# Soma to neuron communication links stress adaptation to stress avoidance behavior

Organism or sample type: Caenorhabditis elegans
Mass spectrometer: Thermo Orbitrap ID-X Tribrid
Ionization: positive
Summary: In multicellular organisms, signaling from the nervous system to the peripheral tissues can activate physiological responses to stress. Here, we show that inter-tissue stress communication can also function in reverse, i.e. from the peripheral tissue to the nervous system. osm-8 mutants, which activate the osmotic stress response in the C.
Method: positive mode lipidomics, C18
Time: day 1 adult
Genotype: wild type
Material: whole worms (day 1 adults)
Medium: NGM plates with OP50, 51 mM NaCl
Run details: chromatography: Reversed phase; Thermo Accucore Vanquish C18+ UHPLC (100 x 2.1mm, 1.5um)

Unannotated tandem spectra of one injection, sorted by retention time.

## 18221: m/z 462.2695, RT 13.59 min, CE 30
MAJOR, over 30%: m/z 63.342; 66.423; 94.886; 98.486; 108.827

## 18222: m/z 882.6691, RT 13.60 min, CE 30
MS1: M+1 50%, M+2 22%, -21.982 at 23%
MAJOR, over 30%: m/z 184.073
MINOR, up to 10%: m/z 693.681; 802.980; 824.613

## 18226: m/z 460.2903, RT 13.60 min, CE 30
MAJOR, over 30%: m/z 56.991; 63.070; 102.128; 119.085; 159.066

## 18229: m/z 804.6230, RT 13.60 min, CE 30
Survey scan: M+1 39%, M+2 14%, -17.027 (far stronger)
MAJOR, over 30%: m/z 184.074; 577.518; 605.549
MODERATE, 10 to 30%: m/z 102.055; 170.058; 241.065; 291.330; 373.295

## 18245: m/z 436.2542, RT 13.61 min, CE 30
MAJOR, over 30%: m/z 149.023
MODERATE, 10 to 30%: m/z 304.152; 318.083

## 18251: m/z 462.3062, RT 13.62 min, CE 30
MAJOR, over 30%: m/z 102.128; 222.977; 272.209; 340.527

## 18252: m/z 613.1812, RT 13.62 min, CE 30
MAJOR, over 30%: m/z 74.350; 90.756; 99.501; 253.697; 432.162; 567.418; 594.365

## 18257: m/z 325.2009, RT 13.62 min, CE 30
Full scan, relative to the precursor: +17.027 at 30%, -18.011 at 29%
MAJOR, over 30%: m/z 68.039; 95.086; 200.918; 237.007

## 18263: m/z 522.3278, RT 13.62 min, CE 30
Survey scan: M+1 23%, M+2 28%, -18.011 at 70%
MAJOR, over 30%: m/z 71.798; 88.112; 90.074; 237.530; 292.519

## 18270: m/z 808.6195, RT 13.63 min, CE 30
MAJOR, over 30%: m/z 146.982; 184.073; 625.516
MODERATE, 10 to 30%: m/z 86.096; 603.534; 749.510
MINOR, up to 10%: m/z 125.000; 604.539; 626.518; 750.511

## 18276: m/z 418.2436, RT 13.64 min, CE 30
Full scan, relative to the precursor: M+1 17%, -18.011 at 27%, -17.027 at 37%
MAJOR, over 30%: m/z 70.089; 88.112; 233.058; 334.771; 390.450

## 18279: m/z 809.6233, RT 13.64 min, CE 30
MAJOR, over 30%: m/z 146.982; 184.073
MODERATE, 10 to 30%: m/z 86.096; 626.520; 750.512
MINOR, up to 10%: m/z 125.000; 185.077; 603.534; 604.537; 625.518
